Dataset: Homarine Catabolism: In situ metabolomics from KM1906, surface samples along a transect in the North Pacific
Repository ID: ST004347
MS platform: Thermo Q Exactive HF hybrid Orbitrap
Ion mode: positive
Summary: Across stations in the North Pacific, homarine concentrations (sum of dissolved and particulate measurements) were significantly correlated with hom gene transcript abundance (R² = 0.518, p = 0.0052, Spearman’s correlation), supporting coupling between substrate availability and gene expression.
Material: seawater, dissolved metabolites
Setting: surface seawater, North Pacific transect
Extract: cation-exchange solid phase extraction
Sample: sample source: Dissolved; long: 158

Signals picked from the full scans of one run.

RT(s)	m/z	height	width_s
962	582.840	2.6e4	69
962	356.280	1.9e4	8
963	280.163	1.5e4	22
963	133.097	3.4e4	40
963	504.862	2.3e4	100
967	404.859	2.2e4	128
970	426.884	1.7e4	8
970	124.041	1.6e4	8
970	213.278	1.6e4	5
971	471.936	1.7e4	23
973	422.913	1.5e4	11
974	162.985	1.5e4	11
976	440.907	2.9e4	83
978	473.898	2.5e4	41
978	447.347	1.5e4	34
979	422.870	5.8e4	181
979	395.920	5.2e4	167
979	313.984	3.4e4	44
979	552.872	2.8e4	24
979	522.873	2.6e4	69
979	362.929	2.5e4	140
979	435.951	2.4e4	38
979	295.973	1.7e4	67
979	340.348	1.5e4	12
979	99.067	2.0e4	213
979	315.301	1.7e4	21
979	179.064	1.5e4	23
979	460.855	1.5e4	34
979	106.066	1.5e4	25
980	159.022	2.1e4	17
980	112.087	1.6e4	32
980	477.869	1.5e4	164
981	113.046	1.7e4	16
982	304.900	3.9e4	180
982	390.965	3.5e4	144
982	86.097	1.6e4	35
982	70.041	1.6e4	24
982	143.011	1.6e4	17
983	518.902	2.7e4	83
983	656.846	2.0e4	12
983	159.065	1.9e4	189
983	206.140	1.9e4	84
983	370.983	1.6e4	7
983	75.094	1.5e4	62
984	181.123	3.6e4	658
984	162.907	3.4e4	75
984	340.268	2.0e4	19
984	227.263	1.8e4	58
985	397.916	4.9e4	168
985	184.889	3.2e4	76
986	240.884	2.0e4	107
986	232.114	1.5e4	7
987	402.885	3.6e4	143
987	124.042	1.7e4	15
987	581.842	1.5e4	38
988	480.861	1.6e4	12
992	261.121	2.0e4	92
992	418.896	1.6e4	10
993	373.949	1.6e4	64
993	202.934	1.5e4	5
994	475.894	3.7e4	56
994	124.041	2.2e4	7
994	333.056	1.8e4	39
994	128.082	1.6e4	73
994	321.914	3.2e4	140
994	323.910	2.3e4	19
994	383.877	1.7e4	97
995	93.070	1.5e4	47
995	150.092	1.5e4	13
996	106.972	2.0e4	104
996	460.855	1.7e4	21
996	124.040	1.5e4	13
997	244.933	4.2e4	124
997	182.027	1.5e4	6
998	189.114	1.6e4	40
998	170.118	1.5e4	9
999	87.092	4.7e4	146
999	101.035	1.9e4	5
999	468.942	1.6e4	107
1000	420.332	2.0e4	54
1000	370.982	1.5e4	10
1001	129.957	1.9e4	71
1002	77.039	3.9e4	51
1002	378.863	1.7e4	41
1002	314.147	1.5e4	26
1002	174.113	1.5e4	69
1003	318.939	4.3e4	150
1004	398.914	3.4e4	41
1004	379.902	1.7e4	57
1004	320.969	1.5e4	66
1005	478.866	5.4e4	182
1005	444.895	2.1e4	94
1005	172.097	1.5e4	9
1006	60.058	2.3e4	56
1006	357.973	1.8e4	61
1006	416.862	1.6e4	31
1007	102.128	4.3e4	46
1007	344.893	2.6e4	75
1007	135.067	1.5e4	51
1007	117.066	1.5e4	19
1007	143.011	1.5e4	40
1008	482.837	2.4e4	68
1008	71.050	1.8e4	37
1008	369.135	1.5e4	14
1009	77.039	3.9e4	14
1009	104.107	1.5e4	51
1009	360.181	1.5e4	27
1010	229.200	1.5e4	19
1011	166.050	1.5e4	102
1013	211.062	1.5e4	10
1015	128.107	2.1e4	152
1016	295.973	1.5e4	19
1017	401.888	6.2e4	182
1017	185.154	1.5e4	29
1018	124.041	1.8e4	17
1018	421.873	1.6e4	72
1019	289.249	1.5e4	15
1020	82.053	1.7e4	12
1020	111.117	1.6e4	56
1020	112.095	1.5e4	25
1021	186.912	1.7e4	34
1021	506.853	1.6e4	53
1022	127.087	1.7e4	68
1023	172.097	1.4e4	13
1025	356.881	3.1e4	45
1025	462.147	2.0e4	77
1025	416.374	1.8e4	12
1025	210.197	1.5e4	42
1026	227.264	1.6e4	29
1027	102.128	4.6e4	303
1027	125.082	2.1e4	10
1027	97.051	1.8e4	12
1027	108.045	1.7e4	18
1027	137.057	1.6e4	15
1027	129.091	1.5e4	10
1028	142.948	6.1e4	129
1028	107.061	1.5e4	7
1029	77.039	3.9e4	40
1029	107.967	1.8e4	98
1029	178.123	1.6e4	8
1029	242.955	1.6e4	9
1030	185.154	1.7e4	17
1031	197.017	1.8e4	6
1031	195.088	1.6e4	5
1031	526.845	1.6e4	9
1031	229.200	1.5e4	20
1031	169.086	1.5e4	87
1032	266.915	1.6e4	53
1033	72.045	1.6e4	30
1033	136.076	1.6e4	10
1033	165.068	1.5e4	9
1034	249.185	1.6e4	28
1036	124.041	1.8e4	20
1037	604.821	1.7e4	47
1038	277.099	1.9e4	39
1038	173.081	1.5e4	28
1039	120.973	3.2e4	78
1039	315.921	1.8e4	71
1040	112.087	1.7e4	55
1040	274.894	1.9e4	84
1040	138.066	1.8e4	13
1040	209.154	1.6e4	15
1042	203.956	5.9e4	187
1042	212.212	1.6e4	11
1042	111.040	1.6e4	9
1043	96.958	7.5e4	188
1043	374.904	2.2e4	88
1043	228.105	1.5e4	20
1043	63.064	1.5e4	65
1044	381.881	1.7e4	27
1045	240.919	3.9e4	57
1045	274.910	2.6e4	46
1045	86.097	1.6e4	35
1046	399.891	6.1e4	182
1046	136.950	4.9e4	84
1046	351.938	2.2e4	44
1047	268.894	3.6e4	69
1047	242.907	2.3e4	23
1047	217.950	1.9e4	21
1047	418.895	1.9e4	56
1047	333.056	1.5e4	22
1048	186.944	3.4e4	90
1048	375.938	3.1e4	42
1048	506.853	1.9e4	29
1048	279.903	1.8e4	53
1048	93.070	1.5e4	15
1049	218.937	6.3e4	110
1049	122.007	4.1e4	185
1049	275.928	2.4e4	92
1049	186.912	1.8e4	25
1049	144.081	1.7e4	26
1050	261.144	1.5e4	45
1050	200.968	1.5e4	38
1051	334.090	1.7e4	57
1052	378.863	1.8e4	42
1054	452.881	3.3e4	67
1054	308.886	1.8e4	15
1055	300.885	4.8e4	54
1055	220.926	4.4e4	122
1055	186.953	2.4e4	53
1055	127.076	2.2e4	380
1055	280.900	1.7e4	87
1055	143.011	1.7e4	21
1055	604.822	1.5e4	13
1055	115.051	1.5e4	18
1055	502.881	2.5e4	17
1055	208.935	2.1e4	42
1056	197.017	1.6e4	27
1057	124.041	2.1e4	34
1057	294.973	1.9e4	50
1057	202.934	1.9e4	57
1057	296.918	1.8e4	73
1057	297.961	1.8e4	100
1058	164.930	5.2e4	70
1059	129.091	1.7e4	26
1060	416.374	1.6e4	27
1061	230.916	1.5e4	38
1062	125.082	1.7e4	103
1062	210.197	1.5e4	13
1063	75.094	1.5e4	30
1064	77.039	3.1e4	10
1065	124.097	1.8e4	72
1065	368.827	1.7e4	8
1067	322.826	3.6e4	22
1067	480.818	2.9e4	8
1067	500.805	1.8e4	24
1067	185.154	1.8e4	69
1067	125.108	1.5e4	36
1068	230.175	1.6e4	35
1068	202.144	1.6e4	70
1069	285.964	7.7e4	16
1069	562.720	2.8e4	13
1069	385.923	1.6e4	16
1069	320.929	1.6e4	8
1069	359.872	1.6e4	9
1070	568.734	7.4e4	16
1070	278.862	6.5e4	16
1070	569.828	3.6e4	14
1070	103.087	3.5e4	8
1070	624.729	3.3e4	13
1070	557.762	2.0e4	11
1070	403.874	1.8e4	17
1070	540.741	2.3e4	14
1070	104.107	1.9e4	12
1070	276.964	1.6e4	8
1071	592.836	3.4e4	12
1071	166.065	2.2e4	10
1071	562.810	2.1e4	27
1071	340.268	2.1e4	77
1071	303.903	2.0e4	36
1071	109.065	2.0e4	98
1071	400.900	1.7e4	19
1072	793.767	5.3e4	9
1072	597.791	4.6e4	11
1072	77.039	4.4e4	9
1072	803.677	4.1e4	10
1072	788.811	3.7e4	9
1072	520.356	3.6e4	14
1072	357.892	2.9e4	17
1072	759.713	2.8e4	13
1072	258.930	2.6e4	12
1072	352.937	2.5e4	15
1072	495.849	2.4e4	19
1072	576.806	2.2e4	14
1072	808.633	2.2e4	15
1072	581.761	2.1e4	15
1072	539.844	1.8e4	19
1073	754.758	6.2e4	8
1073	798.722	5.0e4	11
1073	781.696	4.9e4	11
1073	547.845	4.6e4	12
1073	771.785	4.3e4	9
1073	264.893	4.2e4	14
1073	341.862	4.1e4	20
1073	602.747	4.0e4	13
1073	319.880	3.8e4	17
1073	535.781	3.5e4	11
1073	603.743	3.3e4	12
1073	521.819	2.8e4	12
1073	516.864	2.8e4	9
1073	325.885	2.5e4	20
1073	185.117	2.0e4	35
1073	286.875	2.0e4	20
1073	289.249	1.8e4	50
1073	101.035	1.5e4	36
1073	72.045	1.5e4	9
1073	574.826	1.5e4	13
1074	590.716	2.7e4	16
1074	404.871	2.1e4	16
1074	337.890	2.0e4	17
1074	531.885	1.8e4	7
1074	191.128	1.5e4	58
1075	300.844	7.1e4	20
1075	542.890	4.4e4	13
1075	298.960	3.9e4	12
1075	786.651	2.5e4	10
1075	302.991	2.3e4	15
1075	517.862	2.1e4	14
1075	195.088	2.1e4	14
1075	157.123	1.9e4	37
1075	591.809	1.8e4	8
1075	174.113	1.8e4	66
1076	130.159	7.8e4	97
1076	244.191	5.4e4	496
1076	344.929	3.3e4	17
1076	366.911	3.0e4	16
1076	111.117	1.7e4	174
1076	157.086	1.6e4	13
1077	425.857	2.0e4	24
1078	363.844	3.3e4	21
1078	384.830	3.2e4	23
1078	490.894	2.6e4	18
1078	369.861	2.3e4	29
1078	423.915	2.2e4	16
1078	178.123	1.8e4	103
1078	412.817	1.7e4	7
1078	240.142	1.6e4	74
1079	381.855	2.5e4	19
1079	447.826	2.0e4	19
1079	104.107	1.8e4	6
1079	183.102	1.8e4	127
1079	227.261	1.7e4	41
1080	124.041	2.4e4	28
1080	640.787	2.1e4	23
1080	544.799	1.7e4	11
1081	93.070	1.9e4	68
1082	584.792	2.6e4	24
1082	662.769	2.0e4	26
1082	229.199	1.5e4	23
1083	230.175	1.9e4	62
1083	111.039	1.5e4	5
1084	473.898	1.8e4	42
1085	71.050	2.1e4	202
1085	86.097	1.5e4	32
1086	391.961	6.7e4	142
1086	97.051	1.6e4	26
1086	144.081	1.5e4	19
1087	475.894	2.3e4	55
1087	159.023	1.9e4	14
1087	127.087	1.6e4	26
1087	70.041	1.6e4	21
1088	198.149	2.0e4	294
1088	334.090	1.8e4	39
1088	506.852	1.6e4	5
1088	323.910	1.5e4	7
1089	124.042	1.8e4	33
1089	168.123	1.6e4	12
1090	300.929	1.7e4	14
1090	106.066	1.6e4	20
1093	143.011	1.7e4	31
1093	266.915	1.5e4	14
1093	261.144	1.5e4	27
1093	226.937	1.5e4	13
1094	482.837	2.1e4	18
1095	209.154	1.7e4	15
1095	102.055	1.5e4	10
1096	261.121	1.9e4	43
1097	97.065	2.6e4	61
1098	130.065	1.6e4	15
1098	462.855	1.7e4	9
1098	216.160	1.7e4	52
1099	84.058	1.8e4	41
1100	101.080	1.8e4	54
1100	212.165	1.8e4	41
1101	399.846	1.6e4	7
1102	430.783	1.6e4	7
1102	232.114	1.5e4	10
1103	359.882	6.8e4	13
1103	408.801	3.0e4	12
1103	442.815	2.1e4	14
1103	484.837	1.6e4	10
1104	387.913	1.9e4	13
1104	421.828	1.5e4	7
1105	482.837	2.3e4	98
1105	420.832	1.7e4	13
1107	244.933	2.7e4	48
1107	506.853	1.6e4	74
1107	166.050	1.6e4	21
1108	284.295	1.5e4	7
1109	124.041	1.9e4	16
1109	338.870	1.8e4	61
1109	398.913	1.6e4	80
1109	249.185	1.5e4	24
1110	399.892	5.4e4	195
1112	139.076	1.9e4	303
1112	164.971	1.9e4	40
1112	323.910	1.7e4	30
1113	333.056	1.9e4	18
1113	404.859	1.6e4	26
1113	421.874	1.6e4	19
1113	184.920	1.8e4	26
1113	182.027	1.5e4	13
1115	214.984	1.9e4	91
1115	73.077	1.6e4	70
1117	136.950	5.1e4	46
1117	294.952	4.8e4	237
1119	213.078	2.0e4	34
1119	167.154	1.9e4	170
1119	135.067	1.9e4	64
1119	86.097	1.9e4	32
